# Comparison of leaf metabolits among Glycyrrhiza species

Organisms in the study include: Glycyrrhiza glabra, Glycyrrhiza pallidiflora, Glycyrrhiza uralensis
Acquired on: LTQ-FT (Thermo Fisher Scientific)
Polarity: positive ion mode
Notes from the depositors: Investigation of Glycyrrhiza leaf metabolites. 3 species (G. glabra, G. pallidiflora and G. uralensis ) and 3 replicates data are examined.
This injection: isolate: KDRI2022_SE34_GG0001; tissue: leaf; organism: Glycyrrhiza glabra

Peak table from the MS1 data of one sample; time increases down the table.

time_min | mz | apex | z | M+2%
39.66 | 303.080 | 3.2e4 | 1 | -
39.66 | 594.255 | 3.1e4 | - | -
39.66 | 369.133 | 2.6e4 | - | -
39.69 | 340.127 | 6.1e4 | - | -
39.71 | 309.998 | 4.0e4 | - | -
39.71 | 361.180 | 2.8e4 | - | -
39.71 | 379.181 | 2.6e4 | - | -
39.74 | 373.128 | 8.1e4 | 1 | -
39.74 | 380.032 | 5.8e4 | - | -
39.74 | 713.297 | 5.6e4 | 1 | -
39.74 | 627.223 | 3.9e4 | - | -
39.77 | 339.151 | 8.6e4 | 1 | -
39.77 | 357.161 | 7.7e4 | 1 | -
39.77 | 502.226 | 6.2e4 | 1 | -
39.77 | 357.167 | 5.0e4 | - | -
39.77 | 735.279 | 3.6e4 | - | -
39.77 | 730.324 | 3.2e4 | - | -
39.77 | 713.319 | 3.0e4 | - | -
39.77 | 297.143 | 2.9e4 | - | -
39.77 | 340.160 | 2.6e4 | - | -
39.79 | 339.156 | 6.2e4 | - | -
39.79 | 804.433 | 5.1e4 | 1 | -
39.79 | 295.133 | 3.4e4 | - | -
39.82 | 448.270 | 1.4e5 | 1 | -
39.82 | 374.193 | 8.5e4 | - | -
39.82 | 379.148 | 8.2e4 | - | -
39.82 | 297.149 | 7.7e4 | - | -
39.82 | 809.389 | 6.9e4 | 1 | 27
39.82 | 736.340 | 5.0e4 | 1 | -
39.82 | 741.295 | 3.5e4 | - | -
39.82 | 395.126 | 3.1e4 | - | -
39.82 | 413.232 | 2.8e4 | - | -
39.82 | 883.462 | 2.7e4 | - | -
39.84 | 379.142 | 1.2e5 | 1 | -
39.84 | 957.507 | 7.5e4 | 1 | -
39.84 | 562.322 | 6.9e4 | - | -
39.84 | 453.211 | 4.0e4 | - | -
39.84 | 609.256 | 3.8e4 | - | -
39.87 | 567.278 | 9.1e4 | 1 | -
39.87 | 273.076 | 6.3e4 | - | -
